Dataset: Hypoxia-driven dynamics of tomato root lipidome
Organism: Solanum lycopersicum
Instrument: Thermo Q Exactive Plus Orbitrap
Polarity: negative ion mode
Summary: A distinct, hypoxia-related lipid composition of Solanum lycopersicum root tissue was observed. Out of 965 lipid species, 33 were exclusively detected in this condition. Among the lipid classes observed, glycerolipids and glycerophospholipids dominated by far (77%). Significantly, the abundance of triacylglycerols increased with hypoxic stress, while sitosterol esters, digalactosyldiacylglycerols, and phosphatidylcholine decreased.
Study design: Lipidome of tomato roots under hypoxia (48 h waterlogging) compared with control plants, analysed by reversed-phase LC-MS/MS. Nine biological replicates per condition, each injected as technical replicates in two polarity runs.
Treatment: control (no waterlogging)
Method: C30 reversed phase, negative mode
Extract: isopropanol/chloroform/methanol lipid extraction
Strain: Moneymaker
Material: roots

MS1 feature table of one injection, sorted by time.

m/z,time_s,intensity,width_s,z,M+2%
148.9379,1399,7.6e4,51,-,-
900.7148,1401,3.0e5,10,1,17
210.9159,1401,1.1e5,18,-,-
895.6671,1402,5.0e5,10,1,18
826.6330,1402,2.9e5,11,1,14
212.8491,1402,1.2e5,16,-,-
135.8936,1402,9.2e4,13,-,-
133.9224,1404,6.6e5,19,-,-
220.8771,1404,4.3e5,19,-,-
219.8782,1404,3.7e5,21,-,-
694.6360,1404,3.5e5,10,1,13
136.8904,1404,2.5e5,16,-,-
190.8876,1404,2.2e5,21,-,-
162.8924,1404,2.0e5,52,-,-
712.6467,1404,1.8e5,8,1,-
330.8571,1404,1.3e5,14,-,-
128.9273,1404,1.1e5,16,-,-
189.8883,1404,1.1e5,18,-,-
115.8786,1404,9.7e4,14,-,-
808.6134,1404,9.3e4,6,-,-
192.8897,1404,8.5e4,19,-,-
256.9064,1404,8.3e4,16,-,-
209.8493,1404,7.8e4,11,-,-
116.8860,1404,7.6e4,21,-,-
210.8483,1404,7.5e4,14,-,-
134.8934,1405,7.9e5,16,-,-
258.9008,1405,7.7e5,16,-,-
222.8778,1405,6.4e5,21,-,-
930.7256,1405,6.0e5,6,1,16
114.9327,1405,5.5e5,21,-,-
101.9323,1405,4.7e5,55,1,-
100.9245,1405,4.7e5,19,-,-
200.8582,1405,4.6e5,16,-,-
117.9177,1405,4.5e5,19,-,-
160.9174,1405,3.3e5,19,-,-
216.8792,1405,3.1e5,50,-,-
131.9144,1405,2.8e5,8,-,-
224.8798,1405,2.6e5,19,-,-
130.9277,1405,2.6e5,10,-,-
643.1786,1405,2.3e5,19,1,-
218.8774,1405,2.3e5,21,-,-
226.9781,1405,2.3e5,32,-,-
221.8784,1405,2.3e5,21,-,-
336.8557,1405,2.2e5,16,-,-
213.9102,1405,2.1e5,19,-,-
259.9006,1405,2.0e5,16,-,-
633.5617,1405,1.8e5,8,1,-
188.8870,1405,1.8e5,21,-,-
597.1890,1405,1.7e5,31,1,-
869.6523,1405,1.7e5,8,1,-
334.8547,1405,1.6e5,11,-,-
187.8880,1405,1.4e5,23,-,-
112.9806,1405,1.4e5,32,-,-
156.8939,1405,1.4e5,21,-,-
159.8929,1405,1.4e5,21,-,-
333.8560,1405,1.3e5,14,-,-
160.8916,1405,1.3e5,50,-,-
184.8890,1405,1.3e5,50,-,-
101.9227,1405,1.3e5,19,-,-
335.8561,1405,1.1e5,14,-,-
201.8584,1405,1.1e5,13,-,-
199.8504,1405,1.1e5,16,-,-
303.8986,1405,1.0e5,16,-,-
186.8873,1405,9.3e4,23,-,-
115.9150,1405,9.2e4,23,-,-
407.1687,1405,8.9e4,36,-,-
338.8576,1405,8.9e4,16,-,-
668.6204,1405,8.6e4,8,1,-
115.8797,1405,8.4e4,29,-,-
294.9502,1405,8.1e4,13,-,-
115.9608,1405,8.0e4,13,-,-
158.8922,1405,7.8e4,23,-,-
180.9725,1405,7.5e4,50,-,-
911.6542,1407,1.8e5,8,1,-
261.9142,1407,1.3e5,21,-,-
157.8999,1407,1.3e5,18,-,-
146.9265,1407,1.2e5,19,-,-
957.6608,1407,1.1e5,6,1,-
326.0625,1407,8.9e4,14,-,-
158.9676,1407,8.9e4,39,-,-
115.9160,1407,7.6e4,18,-,-
202.9391,1407,7.4e4,50,-,-
792.6336,1409,1.5e5,6,-,-
937.6706,1409,9.3e4,10,1,-
983.6756,1409,8.0e4,8,1,-
112.9977,1410,9.7e4,19,-,-
146.9223,1415,2.7e5,34,-,-
883.6671,1418,4.4e5,18,1,19
898.6996,1419,2.1e5,8,1,-
952.7376,1419,8.7e4,8,1,27
975.5629,1424,1.3e5,9,1,21
134.8933,1424,9.5e4,4,-,-
666.6047,1428,7.2e5,8,1,12
133.9223,1428,4.6e5,8,-,-
780.6338,1428,3.3e5,8,1,-
112.9801,1428,1.5e5,19,-,-
995.7319,1430,1.2e5,8,1,-
194.9292,1430,9.0e4,120,-,-
912.6699,1432,3.8e5,8,1,26
186.8872,1432,1.1e5,21,-,-
977.7299,1432,1.1e5,6,-,-
644.1807,1432,8.9e4,23,-,-
156.9800,1433,7.5e5,26,-,-
142.9278,1433,4.0e5,23,-,-
160.9728,1433,4.0e5,27,-,-
900.6939,1433,3.1e5,8,1,22
978.7546,1433,2.7e5,10,1,26
134.9205,1433,1.6e5,15,-,-
160.9901,1433,9.3e4,23,-,-
115.8783,1433,8.0e4,24,-,-
303.8984,1433,8.0e4,19,-,-
416.2275,1433,7.8e4,24,-,-
792.6339,1435,6.3e5,10,1,13
133.9224,1435,5.5e5,18,1,-
838.6239,1435,5.3e5,8,1,26
113.0231,1435,2.5e5,28,-,-
131.9144,1435,2.4e5,23,1,-
112.9802,1435,1.7e5,26,-,-
678.6397,1435,1.4e5,8,-,-
102.9305,1435,1.1e5,23,-,-
128.9273,1435,1.1e5,21,-,-
135.8936,1435,1.1e5,21,-,-
115.9597,1435,8.9e4,23,-,-
164.8945,1435,8.8e4,24,-,-
101.9400,1435,8.7e4,23,-,-
159.0394,1435,8.3e4,21,-,-
114.9327,1437,5.5e5,23,-,-
117.9177,1437,4.1e5,23,-,-
160.9173,1437,3.3e5,23,-,-
145.9301,1437,3.1e5,23,-,-
136.8904,1437,2.8e5,23,-,-
371.2241,1437,1.5e5,30,1,-
333.8560,1437,1.4e5,19,-,-
189.8882,1437,1.1e5,21,-,-
914.7301,1437,9.3e4,10,1,-
341.2400,1437,7.6e4,27,-,-
115.9231,1437,7.6e4,21,-,-
258.9008,1438,6.7e5,19,-,-
845.6512,1438,4.9e5,10,1,-
219.8782,1438,4.6e5,21,-,-
200.8582,1438,3.6e5,19,-,-
189.9204,1438,3.5e5,24,-,-
221.8783,1438,2.6e5,23,-,-
940.7011,1438,2.6e5,10,1,-
909.6827,1438,2.2e5,8,1,-
330.8570,1438,1.3e5,19,-,-
112.9977,1438,9.8e4,25,-,-
208.8482,1438,7.8e4,21,-,-
583.1364,1438,7.6e4,19,-,-
742.6573,1440,5.3e5,10,1,15
100.9245,1440,4.0e5,23,1,12
218.8774,1440,2.8e5,21,-,-
130.9277,1440,2.6e5,23,-,-
101.9227,1440,1.2e5,23,-,-
212.8491,1440,1.2e5,23,-,-
810.6444,1440,1.0e5,10,1,-
856.6348,1440,9.3e4,6,-,-
115.9150,1440,9.2e4,19,-,-
158.9675,1440,8.8e4,19,-,-
332.8552,1440,7.8e4,18,-,-
677.5513,1440,7.8e4,6,-,-
158.9104,1440,7.7e4,26,-,-
183.8971,1440,7.6e4,21,-,-
222.8778,1441,7.4e5,21,-,-
159.9778,1441,4.8e5,26,-,-
101.9323,1441,4.1e5,23,-,-
325.0588,1441,4.0e5,27,1,-
190.8876,1441,2.9e5,21,-,-
176.9124,1441,2.2e5,21,-,-
259.9006,1441,1.7e5,19,-,-
157.8999,1441,1.5e5,23,-,-
334.8548,1441,1.5e5,19,-,-
280.8983,1441,1.0e5,13,-,-
335.8561,1441,9.7e4,19,-,-
191.0277,1441,8.3e4,149,-,-
210.8483,1441,8.0e4,21,-,-
170.8323,1441,7.8e4,18,-,-
206.8502,1441,7.6e4,21,-,-
113.9249,1443,6.5e5,23,-,-
220.8770,1443,4.9e5,21,-,-
216.8791,1443,4.2e5,21,-,-
226.9781,1443,4.1e5,18,-,-
248.9603,1443,3.1e5,11,-,-
415.2240,1443,2.9e5,24,-,-
224.8799,1443,2.9e5,21,-,-
213.9102,1443,2.5e5,21,1,-
162.8924,1443,2.2e5,21,-,-
597.1887,1443,2.2e5,23,1,-
147.9201,1443,2.1e5,747,-,-
336.8557,1443,1.9e5,19,-,-
184.8890,1443,1.8e5,21,-,-
156.8938,1443,1.7e5,21,-,-
643.1787,1443,1.6e5,23,-,-
160.9782,1443,1.5e5,27,-,-
341.8573,1443,1.4e5,23,-,-
192.8896,1443,1.3e5,21,-,-
290.8657,1443,1.3e5,23,-,-
980.7771,1443,1.2e5,8,1,-
199.8504,1443,1.2e5,19,-,-
727.6098,1443,1.0e5,8,-,-
180.9724,1443,9.3e4,21,-,-
161.8930,1443,9.0e4,23,-,-
287.8662,1443,8.7e4,23,-,-
256.9063,1443,8.6e4,19,-,-
209.8493,1443,8.6e4,21,-,-
206.9722,1443,8.5e4,23,-,-
984.7353,1443,8.1e4,6,-,-
294.9504,1443,7.6e4,19,-,-
814.6334,1445,3.4e5,8,1,-
882.6602,1445,2.8e5,8,-,-
228.9054,1445,2.3e5,21,-,-
188.8870,1445,1.9e5,21,-,-
187.8880,1445,1.9e5,21,-,-
926.7101,1445,1.8e5,8,1,-
159.8928,1445,1.8e5,21,-,-
160.8916,1445,1.6e5,21,-,-
210.9159,1445,1.5e5,21,-,-
342.8549,1445,1.5e5,24,-,-
551.1988,1445,1.3e5,21,1,-
708.6497,1445,1.2e5,11,1,-
407.1687,1445,1.1e5,23,-,-
338.8575,1445,9.2e4,19,-,-
288.8650,1445,8.2e4,23,-,-
271.0161,1445,8.0e4,19,-,-
822.6447,1446,4.0e5,8,1,-
868.6342,1446,2.4e5,8,1,-
966.7530,1448,2.0e5,6,1,-
188.1002,1448,9.5e4,127,-,-
979.6781,1448,8.6e4,10,-,-
239.0595,1448,8.4e4,8,-,-
912.7153,1449,1.3e5,11,1,-
112.9977,1449,9.9e4,24,-,-
710.6308,1451,3.6e5,9,1,-
983.7322,1455,2.5e5,10,1,24
991.7458,1459,3.9e5,7,1,21
146.9223,1459,3.3e5,34,-,-
133.9223,1461,4.4e5,7,-,-
897.6829,1461,1.1e5,9,1,-
883.6672,1463,1.9e5,9,1,-
112.9804,1463,1.7e5,44,-,-
794.6497,1463,1.5e5,6,-,-
176.9124,1463,1.2e5,16,-,-
145.9225,1464,8.0e5,24,-,-
220.8770,1464,7.1e5,23,-,-
219.8782,1464,6.9e5,23,-,-
216.8791,1464,6.1e5,23,-,-
113.9249,1464,5.4e5,9,-,-
221.8783,1464,4.4e5,23,-,-
142.9278,1464,3.3e5,24,-,-
160.9728,1464,3.0e5,27,-,-
187.8880,1464,2.8e5,23,-,-
188.8869,1464,2.8e5,23,-,-
336.8557,1464,2.0e5,23,-,-
189.8882,1464,1.6e5,23,-,-
259.9007,1464,1.2e5,21,-,-
158.8921,1464,1.0e5,18,-,-
335.8562,1464,9.0e4,21,-,-
288.8649,1464,8.7e4,23,-,-
160.9901,1464,8.6e4,25,-,-
338.8577,1464,7.8e4,21,-,-
911.6835,1466,6.5e5,6,1,20
597.4824,1466,3.9e5,15,-,-
926.7101,1466,3.7e5,6,1,-
184.8890,1466,2.8e5,23,-,-
113.0231,1466,2.3e5,11,-,-
213.9102,1466,2.1e5,23,-,-
130.9277,1466,2.1e5,24,-,-
159.8928,1466,2.0e5,23,-,-
228.9054,1466,1.9e5,24,-,-
597.1889,1466,1.7e5,10,-,-
248.9603,1466,1.4e5,6,-,-
407.1688,1466,1.3e5,23,-,-
643.1786,1466,1.3e5,11,1,-
134.9206,1466,1.3e5,24,-,-
643.4883,1466,1.1e5,13,1,-
101.9227,1466,1.0e5,24,-,-
210.9159,1466,9.7e4,23,-,-
214.8510,1466,9.7e4,21,-,-
326.0625,1466,8.0e4,27,-,-
738.6622,1467,5.6e5,8,1,-
916.7015,1467,5.4e5,10,1,19
156.9800,1467,5.1e5,27,-,-
114.9327,1467,4.4e5,24,-,-
218.8774,1467,3.8e5,23,-,-
226.9781,1467,2.8e5,21,-,-
189.9204,1467,2.5e5,24,-,-
145.9301,1467,2.3e5,24,-,-
131.9144,1467,2.0e5,24,-,-
156.8938,1467,1.9e5,23,-,-
210.8484,1467,1.7e5,21,-,-
334.8548,1467,1.4e5,19,-,-
128.9273,1467,7.7e4,24,-,-
150.8885,1467,7.7e4,19,-,-
113.9249,1469,5.4e5,13,-,-
258.9008,1469,5.4e5,23,-,-
101.9323,1469,4.2e5,24,-,-
720.4555,1469,3.5e5,6,2,-
136.8904,1469,3.4e5,23,-,-
160.9173,1469,3.2e5,23,-,-
200.8582,1469,2.9e5,23,-,-
209.8493,1469,1.7e5,23,-,-
186.8872,1469,1.6e5,23,-,-
333.8560,1469,1.4e5,23,-,-
118.9351,1469,1.3e5,25,-,-
164.8944,1469,1.1e5,23,-,-
102.9305,1469,1.1e5,23,-,-
127.0388,1469,9.4e4,47,-,-
115.9236,1469,8.2e4,24,-,-
598.4858,1471,1.7e5,13,1,-
135.8936,1471,1.4e5,21,-,-
664.6234,1471,1.2e5,6,1,-
214.8459,1471,8.8e4,21,-,-
180.8587,1471,8.4e4,19,-,-
206.8502,1472,1.6e5,19,-,-
793.6566,1472,1.1e5,8,-,-
839.6618,1472,7.8e4,6,-,-
212.8491,1474,2.5e5,23,-,-
208.8482,1474,1.3e5,21,-,-
828.6491,1474,9.3e4,8,-,-
211.8501,1474,9.0e4,21,-,-
885.6827,1476,2.4e5,10,1,26
330.8569,1476,1.1e5,21,-,-
284.8671,1476,7.7e4,18,-,-
692.6202,1477,7.1e5,8,1,27
926.6859,1477,3.7e5,8,1,-
768.6725,1477,2.7e5,13,1,12
836.6599,1477,1.1e5,8,1,-
332.8552,1477,7.6e4,23,-,-
997.7479,1479,8.2e5,8,1,15
370.2219,1479,6.8e5,25,-,-
726.6621,1479,6.3e5,6,1,13
190.8876,1479,5.0e5,23,-,-
224.8798,1479,4.4e5,23,-,-
162.8924,1479,3.0e5,23,-,-
160.8916,1479,2.2e5,23,-,-
248.9604,1479,1.9e5,8,-,-
597.1885,1479,1.8e5,10,1,-
192.8897,1479,1.7e5,23,-,-
157.8999,1479,1.6e5,23,-,-
161.8930,1479,1.6e5,23,-,-
794.6507,1479,1.3e5,5,-,-
196.8782,1479,1.3e5,10,-,-
551.1990,1479,1.3e5,10,-,-
112.9808,1479,1.1e5,15,-,-
290.8657,1479,1.1e5,24,-,-
897.6824,1479,1.1e5,10,-,-
194.8775,1479,9.5e4,23,-,-
196.9212,1479,9.3e4,296,-,-
583.1364,1479,8.6e4,8,-,-
146.9265,1479,8.4e4,23,-,-
845.6515,1480,5.5e5,6,1,19
680.6203,1480,3.1e5,6,-,-
806.6496,1480,7.6e4,16,1,-
146.9223,1482,3.1e5,32,-,-
127.0387,1482,8.8e4,10,-,-
237.0804,1482,7.9e4,112,-,-
738.6621,1485,8.0e5,11,1,14
239.0596,1485,1.0e5,8,-,-
817.6511,1487,9.6e4,7,1,-
313.0787,1487,9.6e4,5,-,-
165.0399,1487,9.1e4,7,-,-
756.6726,1489,4.7e5,8,1,12
127.0386,1489,8.6e4,8,-,-
741.6254,1490,2.3e5,7,1,-
824.6601,1490,1.9e5,7,1,-
939.6871,1490,8.7e4,19,1,-
870.6496,1490,8.5e4,10,-,-
134.8934,1492,8.2e5,8,-,-
112.9450,1493,1.5e5,21,-,-
781.6680,1493,1.3e5,6,-,-
551.1989,1495,4.3e5,15,1,-
189.9204,1495,2.4e5,23,-,-
290.8658,1495,2.4e5,15,-,-
926.7086,1495,1.6e5,6,-,-
101.9227,1495,1.1e5,21,-,-
146.9265,1495,9.1e4,21,-,-
980.7693,1497,4.7e5,8,1,-
736.6465,1497,3.9e5,6,1,-
130.9277,1497,2.3e5,16,-,-
643.1788,1497,1.8e5,15,-,-
115.9235,1497,7.4e4,15,-,-
213.9102,1498,3.2e5,15,1,-
854.6646,1498,3.1e5,6,-,-
228.9054,1498,2.9e5,16,-,-
724.6465,1498,2.3e5,6,1,-
235.0847,1498,1.9e5,292,-,-
158.8922,1498,1.7e5,16,-,-
210.9159,1498,1.6e5,16,-,-
287.8661,1498,1.5e5,15,-,-
284.8671,1498,1.4e5,15,-,-
341.8573,1498,1.3e5,16,-,-
289.8664,1498,1.0e5,13,-,-
164.8882,1498,9.8e4,15,-,-
127.0386,1498,9.1e4,8,-,-
332.8549,1498,9.0e4,15,-,-
251.8852,1498,9.0e4,13,-,-
248.8494,1498,8.6e4,13,-,-
226.9781,1500,7.8e5,13,-,-
221.8784,1500,6.4e5,18,-,-
113.9249,1500,5.8e5,21,-,-
